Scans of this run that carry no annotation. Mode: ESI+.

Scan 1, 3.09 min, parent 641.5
|m/z|int|
|-----|-----|
|126.0|792|
|207.0|896|
|518.0|1855|
|562.0|1271|
|582.0|1813|
|588.7|792|
|594.4|979|
|598.0|813|
|602.0|9999|
|603.0|2438|
|618.0|834|
|622.0|896|
|638.0|1334|
|641.5|7670|

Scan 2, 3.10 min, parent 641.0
|m/z|int|
|-----|-----|
|94.8|414|
|126.0|414|
|208.0|660|
|210.9|828|
|328.5|660|
|348.5|530|
|474.0|401|
|542.0|673|
|562.0|440|
|582.0|673|
|602.0|5522|
|603.0|750|
|638.0|414|
|641.0|9999|

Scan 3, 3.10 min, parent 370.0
|m/z|int|
|-----|-----|
|247.9|2124|
|288.5|3393|
|292.0|1201|
|297.5|4133|
|307.5|3440|
|308.5|1224|
|317.5|1571|
|318.5|1269|
|328.0|1940|
|338.5|5078|
|339.5|1963|
|347.5|3418|
|348.5|9213|
|357.5|9999|

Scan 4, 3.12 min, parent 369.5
|m/z|int|
|-----|-----|
|297.5|2013|
|307.5|1623|
|308.5|1000|
|318.5|800|
|327.5|741|
|328.5|1988|
|337.5|1141|
|338.5|3423|
|347.5|3293|
|348.5|9999|
|349.0|1542|
|357.5|823|
|357.5|3025|
|358.0|1188|

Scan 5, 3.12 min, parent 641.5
|m/z|int|
|-----|-----|
|191.0|1471|
|275.9|1429|
|286.8|1688|
|327.5|2555|
|337.5|1515|
|350.0|1602|
|416.0|1515|
|456.0|2596|
|526.1|1558|
|562.0|1688|
|582.0|1645|
|602.0|9999|
|603.0|2640|
|641.5|6578|

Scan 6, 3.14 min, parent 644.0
|m/z|int|
|-----|-----|
|142.0|529|
|232.9|596|
|286.5|583|
|348.5|637|
|541.7|529|
|552.3|515|
|582.0|542|
|602.0|4729|
|603.0|651|
|622.0|569|
|641.0|4294|
|641.5|2181|
|643.7|583|
|644.0|9999|

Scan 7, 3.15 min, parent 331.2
|m/z|int|
|-----|-----|
|124.1|676|
|133.1|941|
|139.1|647|
|149.1|941|
|186.9|970|
|191.0|1412|
|219.9|706|
|227.0|735|
|242.9|941|
|247.2|794|
|306.9|676|
|307.0|1235|
|308.9|647|
|331.2|9999|

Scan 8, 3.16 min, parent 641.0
|m/z|int|
|-----|-----|
|185.8|508|
|268.9|1108|
|298.4|508|
|381.5|569|
|394.9|508|
|436.0|508|
|460.0|569|
|582.0|677|
|602.0|5522|
|622.0|954|
|631.0|630|
|638.0|1138|
|638.3|677|
|641.0|9999|

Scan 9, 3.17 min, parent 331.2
|m/z|int|
|-----|-----|
|149.1|1150|
|185.0|612|
|222.9|668|
|236.9|482|
|247.5|668|
|258.3|464|
|265.9|482|
|269.1|464|
|291.0|779|
|298.2|464|
|318.3|538|
|328.2|538|
|329.2|687|
|331.2|9999|

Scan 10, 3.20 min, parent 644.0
|m/z|int|
|-----|-----|
|297.5|309|
|317.5|370|
|339.5|249|
|518.0|218|
|540.0|327|
|582.0|340|
|602.0|1352|
|602.1|236|
|603.0|236|
|604.0|303|
|641.0|3474|
|641.5|1618|
|642.0|564|
|644.0|9999|

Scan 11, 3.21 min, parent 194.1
|m/z|int|
|-----|-----|
|79.1|588|
|107.0|1092|
|121.1|588|
|135.0|897|
|135.0|1372|
|151.9|1092|
|153.0|672|
|167.6|532|
|169.5|784|
|177.1|672|
|185.1|784|
|192.6|532|
|194.1|9999|

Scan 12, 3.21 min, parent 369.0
|m/z|int|
|-----|-----|
|229.9|2334|
|247.9|5268|
|297.5|2805|
|306.5|1639|
|307.5|2365|
|311.9|1924|
|316.5|1987|
|317.5|4069|
|327.5|2019|
|337.5|7948|
|338.5|4099|
|347.5|6406|
|348.5|9999|
|357.5|6908|

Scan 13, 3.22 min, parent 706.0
|m/z|int|
|-----|-----|
|209.0|952|
|254.9|1047|
|339.1|793|
|408.0|952|
|489.0|1016|
|518.0|952|
|618.4|1492|
|622.0|1111|
|643.9|825|
|644.0|9999|
|645.0|857|
|646.0|889|
|671.6|984|
|706.0|3808|

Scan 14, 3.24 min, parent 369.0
|m/z|int|
|-----|-----|
|187.0|1349|
|229.9|1489|
|247.9|2500|
|276.5|3005|
|288.5|1180|
|297.5|5756|
|317.5|1882|
|328.5|2191|
|337.5|2191|
|338.5|1882|
|347.5|9999|
|348.5|9716|
|357.5|5815|
|360.0|1517|

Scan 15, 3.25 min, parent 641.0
|m/z|int|
|-----|-----|
|225.9|665|
|274.9|581|
|308.5|532|
|318.0|548|
|345.6|565|
|433.6|581|
|456.0|532|
|552.9|631|
|582.0|548|
|597.5|648|
|602.0|4318|
|622.0|698|
|638.0|631|
|641.0|9999|

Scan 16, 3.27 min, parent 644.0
|m/z|int|
|-----|-----|
|167.0|257|
|212.9|211|
|290.9|245|
|348.5|297|
|518.0|263|
|540.0|228|
|602.0|1684|
|607.1|228|
|622.0|497|
|641.0|3100|
|641.2|223|
|641.5|1273|
|642.0|285|
|644.0|9999|

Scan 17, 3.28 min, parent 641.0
|m/z|int|
|-----|-----|
|229.9|884|
|306.9|837|
|318.5|907|
|328.5|790|
|338.5|767|
|412.0|790|
|456.0|790|
|511.8|767|
|522.0|790|
|582.0|1418|
|602.0|5000|
|603.0|861|
|640.9|1767|
|641.0|9999|

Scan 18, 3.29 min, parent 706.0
|m/z|int|
|-----|-----|
|208.0|557|
|331.0|646|
|361.9|1158|
|394.0|913|
|407.1|668|
|508.5|601|
|563.0|623|
|580.5|579|
|622.0|936|
|644.0|9999|
|645.0|1737|
|673.9|601|
|686.0|757|
|706.0|846|

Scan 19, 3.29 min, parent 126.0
|m/z|int|
|-----|-----|
|80.0|606|
|84.1|513|
|85.0|9999|
|102.9|489|
|103.0|3239|
|112.5|583|
|121.0|420|

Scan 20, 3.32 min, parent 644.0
|m/z|int|
|-----|-----|
|212.9|329|
|269.0|249|
|518.0|271|
|522.0|285|
|540.0|285|
|582.0|366|
|602.0|1543|
|622.0|482|
|631.0|307|
|640.9|329|
|641.0|4531|
|641.5|1651|
|642.0|249|
|644.0|9999|

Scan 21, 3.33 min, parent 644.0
|m/z|int|
|-----|-----|
|207.0|278|
|287.0|336|
|291.3|219|
|509.9|226|
|528.4|226|
|542.0|265|
|582.0|278|
|602.0|232|
|602.0|1052|
|603.0|497|
|622.0|284|
|641.0|3227|
|641.5|749|
|644.0|9999|

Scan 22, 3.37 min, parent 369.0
|m/z|int|
|-----|-----|
|276.5|1193|
|297.5|1826|
|306.5|1116|
|307.5|942|
|317.5|1038|
|318.5|1019|
|327.5|1922|
|337.5|2308|
|338.5|4055|
|347.5|2461|
|348.5|9999|
|349.0|1384|
|357.5|6884|
|360.0|1057|

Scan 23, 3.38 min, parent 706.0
|m/z|int|
|-----|-----|
|83.0|718|
|288.2|792|
|316.2|842|
|340.0|792|
|347.6|743|
|398.5|817|
|602.0|1089|
|622.0|940|
|638.5|842|
|644.0|9999|
|645.0|1039|
|652.5|1238|
|703.2|965|
|706.0|4628|

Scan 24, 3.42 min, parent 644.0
|m/z|int|
|-----|-----|
|228.9|394|
|247.9|394|
|274.9|394|
|396.0|374|
|481.5|374|
|518.0|374|
|562.2|384|
|582.0|423|
|602.0|1279|
|641.0|463|
|641.0|3266|
|641.2|423|
|641.5|2027|
|644.0|9999|

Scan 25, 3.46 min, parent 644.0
|m/z|int|
|-----|-----|
|312.1|585|
|339.5|474|
|348.5|613|
|458.0|474|
|521.0|515|
|541.7|474|
|602.0|2201|
|603.0|891|
|607.4|487|
|638.0|780|
|640.9|474|
|641.0|7104|
|641.5|780|
|644.0|9999|

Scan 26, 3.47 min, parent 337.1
|m/z|int|
|-----|-----|
|133.1|704|
|150.5|704|
|225.5|729|
|269.1|980|
|276.1|804|
|276.9|1105|
|281.5|854|
|298.9|704|
|321.3|929|
|323.9|1005|
|331.2|779|
|337.1|904|
|337.1|9999|
|337.2|754|

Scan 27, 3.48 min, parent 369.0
|m/z|int|
|-----|-----|
|121.0|1169|
|171.0|1000|
|247.9|1961|
|264.5|1000|
|276.5|1075|
|297.5|1716|
|328.5|3130|
|337.5|1283|
|338.5|5639|
|339.5|1680|
|347.5|5034|
|348.5|9999|
|357.5|5737|
|360.0|1565|

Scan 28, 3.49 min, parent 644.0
|m/z|int|
|-----|-----|
|361.5|179|
|374.0|200|
|401.6|226|
|511.9|210|
|537.1|263|
|562.0|216|
|583.0|210|
|602.0|1241|
|638.0|242|
|641.0|2425|
|641.1|226|
|641.5|862|
|642.0|210|
|644.0|9999|

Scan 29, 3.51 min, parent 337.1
|m/z|int|
|-----|-----|
|123.0|503|
|129.5|503|
|160.9|458|
|191.1|846|
|216.7|481|
|243.8|732|
|257.1|481|
|265.1|549|
|281.0|595|
|308.0|526|
|317.5|641|
|321.2|846|
|337.1|1144|
|337.1|9999|

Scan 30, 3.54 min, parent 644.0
|m/z|int|
|-----|-----|
|229.0|491|
|249.0|544|
|267.0|416|
|522.1|416|
|542.0|619|
|573.6|406|
|582.0|683|
|602.0|1867|
|640.9|448|
|641.0|3703|
|641.4|427|
|641.5|1377|
|643.9|512|
|644.0|9999|

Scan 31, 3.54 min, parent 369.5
|m/z|int|
|-----|-----|
|117.1|1327|
|247.9|1439|
|288.5|2092|
|297.5|3679|
|298.5|1775|
|307.5|2428|
|317.5|2187|
|318.5|1271|
|337.5|2074|
|338.5|4353|
|347.5|6835|
|348.5|9999|
|349.0|1831|
|357.5|6371|

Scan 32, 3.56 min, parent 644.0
|m/z|int|
|-----|-----|
|337.5|340|
|353.4|379|
|531.1|292|
|582.0|316|
|602.0|1398|
|626.2|276|
|640.9|379|
|641.0|2401|
|641.4|340|
|641.5|750|
|642.0|482|
|643.9|379|
|644.0|9999|
|644.1|348|

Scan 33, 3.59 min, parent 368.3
|m/z|int|
|-----|-----|
|245.9|1415|
|247.9|3257|
|288.5|1514|
|297.5|5624|
|307.5|1908|
|308.0|2336|
|309.0|1448|
|317.5|1415|
|328.5|2597|
|337.5|3847|
|338.5|2995|
|339.5|1677|
|348.5|9999|
|357.5|3322|

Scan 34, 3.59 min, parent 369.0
|m/z|int|
|-----|-----|
|243.9|646|
|247.9|749|
|297.5|1180|
|298.7|564|
|307.5|790|
|308.5|595|
|328.5|1128|
|337.5|1416|
|338.5|3877|
|339.5|821|
|347.5|2636|
|348.5|9999|
|357.5|5859|
|360.0|1344|

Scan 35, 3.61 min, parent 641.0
|m/z|int|
|-----|-----|
|288.5|663|
|311.9|578|
|348.5|816|
|454.0|697|
|538.0|936|
|541.0|561|
|562.0|1224|
|582.0|1394|
|602.0|680|
|602.0|5971|
|603.0|1514|
|610.0|629|
|640.9|884|
|641.0|9999|

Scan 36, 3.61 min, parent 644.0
|m/z|int|
|-----|-----|
|270.9|418|
|290.9|429|
|328.5|539|
|416.0|418|
|456.0|463|
|503.0|441|
|562.0|418|
|602.0|1894|
|603.0|441|
|641.0|4448|
|641.2|474|
|641.5|848|
|642.0|837|
|644.0|9999|

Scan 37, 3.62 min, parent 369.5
|m/z|int|
|-----|-----|
|247.9|1138|
|276.5|819|
|297.5|874|
|297.5|1748|
|307.5|971|
|327.5|1748|
|328.5|1512|
|330.0|929|
|338.5|4204|
|347.5|3691|
|348.0|846|
|348.5|9999|
|349.0|971|
|357.5|5302|

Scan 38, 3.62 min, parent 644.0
|m/z|int|
|-----|-----|
|166.6|345|
|247.9|382|
|330.0|257|
|347.4|242|
|456.0|338|
|570.6|250|
|582.0|441|
|602.0|1344|
|603.1|286|
|638.0|279|
|641.0|4353|
|641.5|374|
|641.5|1593|
|644.0|9999|

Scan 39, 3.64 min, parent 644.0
|m/z|int|
|-----|-----|
|233.0|195|
|252.9|255|
|357.5|346|
|358.0|207|
|500.0|292|
|520.0|201|
|582.0|316|
|602.0|1319|
|622.0|231|
|641.0|3112|
|641.5|1975|
|642.0|219|
|643.9|553|
|644.0|9999|

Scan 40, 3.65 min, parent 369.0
|m/z|int|
|-----|-----|
|247.9|1278|
|276.5|942|
|288.5|1077|
|297.5|1368|
|298.5|639|
|307.5|1446|
|327.5|886|
|328.5|718|
|337.5|1771|
|338.5|3923|
|347.5|1838|
|348.5|9999|
|349.0|796|
|357.5|4831|

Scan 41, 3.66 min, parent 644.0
|m/z|int|
|-----|-----|
|268.4|337|
|268.9|453|
|288.5|320|
|292.4|355|
|354.0|471|
|437.4|346|
|602.0|1857|
|603.0|506|
|613.9|426|
|641.0|2629|
|641.5|595|
|642.0|453|
|643.9|382|
|644.0|9999|

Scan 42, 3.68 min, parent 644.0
|m/z|int|
|-----|-----|
|237.1|273|
|319.0|259|
|332.9|348|
|510.7|321|
|540.0|259|
|562.0|334|
|602.0|273|
|602.0|1882|
|603.0|573|
|622.0|395|
|641.0|2210|
|641.5|566|
|642.0|525|
|644.0|9999|

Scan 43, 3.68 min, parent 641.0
|m/z|int|
|-----|-----|
|272.9|1372|
|292.9|686|
|308.5|1150|
|317.5|730|
|324.0|730|
|337.1|686|
|354.0|907|
|547.0|708|
|562.0|995|
|582.0|1460|
|602.0|5952|
|603.0|995|
|623.0|796|
|641.0|9999|

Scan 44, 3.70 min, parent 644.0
|m/z|int|
|-----|-----|
|232.9|202|
|242.9|225|
|254.9|220|
|272.9|306|
|318.5|260|
|582.0|503|
|602.0|1623|
|603.0|196|
|640.9|243|
|641.0|3847|
|641.5|1357|
|642.0|439|
|644.0|9999|
|644.3|254|

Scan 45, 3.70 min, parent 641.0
|m/z|int|
|-----|-----|
|77.3|1197|
|195.0|868|
|208.0|958|
|309.0|808|
|331.1|898|
|348.0|808|
|363.6|898|
|522.0|1018|
|562.0|1556|
|582.0|1078|
|600.0|1018|
|602.0|9999|
|620.0|1288|
|641.0|9672|

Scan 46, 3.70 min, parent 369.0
|m/z|int|
|-----|-----|
|229.9|1238|
|246.9|2374|
|247.9|3359|
|276.5|1592|
|297.5|1516|
|307.5|1843|
|328.5|1516|
|329.5|1339|
|330.9|1339|
|337.5|2021|
|338.5|6596|
|347.5|3637|
|348.5|8031|
|357.5|9999|

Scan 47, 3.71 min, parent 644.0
|m/z|int|
|-----|-----|
|210.9|532|
|338.5|381|
|391.1|361|
|487.3|371|
|522.0|412|
|540.0|371|
|563.0|512|
|582.0|442|
|602.0|1706|
|638.0|452|
|641.0|3444|
|641.5|1466|
|642.0|522|
|644.0|9999|

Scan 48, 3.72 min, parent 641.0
|m/z|int|
|-----|-----|
|334.9|508|
|336.9|492|
|392.8|555|
|451.0|587|
|479.8|555|
|483.2|555|
|562.0|666|
|563.0|508|
|602.0|3444|
|603.0|1206|
|615.9|619|
|640.9|524|
|641.0|9999|
|641.1|555|

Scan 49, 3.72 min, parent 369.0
|m/z|int|
|-----|-----|
|247.9|1056|
|288.5|2091|
|296.5|1099|
|297.5|3276|
|306.5|2369|
|307.5|1960|
|317.5|1531|
|328.5|1531|
|337.5|3254|
|338.5|3535|
|347.5|6899|
|348.0|1531|
|348.5|9999|
|357.5|5195|

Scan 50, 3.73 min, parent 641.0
|m/z|int|
|-----|-----|
|126.0|880|
|241.8|773|
|254.9|687|
|307.5|708|
|368.5|644|
|422.0|837|
|518.0|708|
|522.0|1073|
|561.5|665|
|583.0|644|
|600.1|751|
|602.0|2446|
|640.9|729|
|641.0|9999|

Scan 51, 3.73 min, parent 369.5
|m/z|int|
|-----|-----|
|229.9|1189|
|276.5|1134|
|297.5|2473|
|306.5|1265|
|307.5|1189|
|308.0|1208|
|318.5|2286|
|328.5|1728|
|337.5|1189|
|338.5|3701|
|347.5|4370|
|348.5|9999|
|357.5|4348|
|360.0|1543|

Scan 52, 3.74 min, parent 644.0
|m/z|int|
|-----|-----|
|272.0|226|
|290.9|226|
|348.5|258|
|500.5|289|
|518.0|270|
|552.4|233|
|562.0|277|
|602.0|2037|
|638.0|327|
|641.0|2917|
|641.4|308|
|641.5|1754|
|642.0|535|
|644.0|9999|

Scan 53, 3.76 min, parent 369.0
|m/z|int|
|-----|-----|
|247.9|1562|
|288.5|1824|
|297.5|2012|
|307.5|1520|
|317.5|2401|
|327.5|1216|
|328.5|1143|
|337.5|2649|
|338.5|3689|
|339.5|1158|
|347.5|2040|
|348.5|9999|
|349.0|1765|
|357.5|7856|

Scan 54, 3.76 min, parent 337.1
|m/z|int|
|-----|-----|
|207.1|896|
|217.0|723|
|219.9|665|
|225.1|723|
|249.1|838|
|249.9|1098|
|260.9|1272|
|265.0|809|
|286.9|896|
|327.5|1098|
|331.2|2428|
|331.9|723|
|337.1|9999|
|337.5|665|

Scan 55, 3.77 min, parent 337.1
|m/z|int|
|-----|-----|
|125.1|670|
|216.9|620|
|241.9|695|
|242.9|645|
|261.1|868|
|276.5|819|
|276.9|968|
|285.0|943|
|292.0|1116|
|317.1|645|
|319.3|645|
|332.2|745|
|337.1|9999|
|337.2|620|

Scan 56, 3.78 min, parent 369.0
|m/z|int|
|-----|-----|
|285.5|1526|
|288.5|1854|
|297.5|2018|
|307.5|1948|
|317.5|3027|
|327.5|2558|
|328.5|2512|
|337.5|1573|
|338.5|2981|
|339.5|1315|
|347.5|6479|
|348.5|9999|
|349.0|1455|
|357.5|6782|

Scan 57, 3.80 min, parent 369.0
|m/z|int|
|-----|-----|
|247.9|1255|
|297.5|2092|
|307.5|1647|
|317.5|1835|
|327.5|1080|
|328.5|3305|
|338.5|4074|
|339.5|1349|
|347.5|4370|
|348.5|9999|
|349.0|1916|
|350.0|877|
|357.5|7153|
|360.0|1241|

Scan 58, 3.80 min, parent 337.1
|m/z|int|
|-----|-----|
|191.0|804|
|212.9|836|
|215.1|868|
|216.1|804|
|241.5|804|
|244.6|1093|
|244.9|1125|
|251.1|964|
|271.0|933|
|279.5|1254|
|289.4|964|
|291.2|836|
|308.5|1350|
|337.1|9999|

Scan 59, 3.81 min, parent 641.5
|m/z|int|
|-----|-----|
|74.9|1434|
|240.1|1245|
|241.9|1245|
|311.9|1698|
|318.5|2076|
|331.0|1245|
|502.0|1359|
|518.0|1736|
|525.0|1471|
|582.0|2905|
|583.0|1963|
|602.0|9999|
|605.1|1547|
|641.5|3131|

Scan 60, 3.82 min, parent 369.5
|m/z|int|
|-----|-----|
|247.9|2118|
|297.5|2876|
|298.5|1052|
|306.5|846|
|307.5|1577|
|317.5|1037|
|328.5|1416|
|337.5|1957|
|338.5|3476|
|347.5|4892|
|348.0|1226|
|348.5|9999|
|348.7|1080|
|357.5|4541|

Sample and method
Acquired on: impact
Run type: blank
Method: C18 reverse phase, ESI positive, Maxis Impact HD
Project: Malawi Legume Study
Repository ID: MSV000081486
